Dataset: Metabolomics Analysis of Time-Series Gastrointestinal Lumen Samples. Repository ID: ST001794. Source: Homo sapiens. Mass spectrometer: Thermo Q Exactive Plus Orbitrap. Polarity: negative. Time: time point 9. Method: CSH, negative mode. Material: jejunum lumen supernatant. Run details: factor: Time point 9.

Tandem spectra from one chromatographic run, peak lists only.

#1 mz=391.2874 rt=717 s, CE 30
198.0395 54
198.0606 29
331.2656 100

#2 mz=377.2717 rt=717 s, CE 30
142.9541 62
174.0989 58
199.0567 100
269.9016 60

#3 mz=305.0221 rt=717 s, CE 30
141.0154 100
198.1001 3

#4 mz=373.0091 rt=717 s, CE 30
126.9998 100
127.0364 3
141.0154 74
141.0517 7
209.0033 9
331.2652 30

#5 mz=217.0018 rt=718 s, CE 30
132.9807 5
156.9417 4
174.9911 100
217.0019 77

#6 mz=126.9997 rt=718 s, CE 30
87.8232 91
124.7291 100

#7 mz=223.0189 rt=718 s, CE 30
99.0051 4
141.0154 100

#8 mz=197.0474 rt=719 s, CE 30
115.0386 26
115.0750 100
139.0056 29
154.9455 31
176.9278 26

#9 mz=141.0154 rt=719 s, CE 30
73.3111 100
75.1994 87
99.8916 88
128.8191 89

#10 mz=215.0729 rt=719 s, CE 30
93.0522 2
138.0376 1
143.9992 1
147.0991 5
149.1152 10
154.9458 34
172.9566 7
196.9922 4
215.0726 100

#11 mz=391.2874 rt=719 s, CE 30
70.0643 13
93.8903 11
198.1628 39
304.2201 16
331.2664 100

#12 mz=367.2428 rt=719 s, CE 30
202.9862 100
217.0022 73
304.2046 21

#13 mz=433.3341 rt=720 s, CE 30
104.9521 59
118.9675 63
126.9989 29
201.2569 44
266.7665 32
331.2645 100

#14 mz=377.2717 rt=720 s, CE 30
196.9880 100
217.9962 21
219.7766 19
304.2183 26
344.0322 22

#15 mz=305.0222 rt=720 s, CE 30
141.0154 100
141.0510 4
197.0619 3

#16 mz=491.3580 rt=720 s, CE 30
89.4796 48
154.2867 46
241.0901 35
243.5599 38
248.5656 51
391.2314 100
409.2422 81

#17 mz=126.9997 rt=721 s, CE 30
88.8490 94
92.6966 100
94.5957 98
97.2008 91
98.7408 87
119.0438 95

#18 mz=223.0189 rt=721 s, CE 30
141.0154 100
141.0518 3

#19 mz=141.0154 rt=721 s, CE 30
98.0872 93
106.9962 89
110.9546 82
134.9210 100

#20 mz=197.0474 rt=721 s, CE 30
98.9737 13
109.9768 13
115.0386 47
115.0749 100
139.0054 26
154.9460 61
182.0042 15

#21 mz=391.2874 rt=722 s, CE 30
136.2462 16
203.7040 16
331.2668 100

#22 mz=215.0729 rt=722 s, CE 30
93.0518 2
147.0998 6
149.1153 12
154.9459 35
159.0098 1
172.9565 6
196.9921 4
215.0726 100

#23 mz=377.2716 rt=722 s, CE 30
93.7898 17
111.0954 17
197.4938 100
304.2074 32

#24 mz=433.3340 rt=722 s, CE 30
104.9521 28
118.9675 49
144.8329 25
198.1662 100
218.8468 26
304.2159 24
331.2668 97

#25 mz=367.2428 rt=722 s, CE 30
82.0128 17
120.8711 17
174.9910 24
202.9867 100
217.0013 81
264.0547 21
271.7065 20
308.9698 19
350.0907 18

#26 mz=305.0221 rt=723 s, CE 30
141.0154 100
141.0501 4

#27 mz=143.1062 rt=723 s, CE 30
83.0292 7
98.0710 6
100.9515 6
143.1062 100

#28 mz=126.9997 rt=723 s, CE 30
79.7659 100

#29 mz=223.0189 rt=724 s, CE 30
99.0049 5
141.0154 100

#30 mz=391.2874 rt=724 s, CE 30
86.0425 17
274.2534 20
331.2661 100
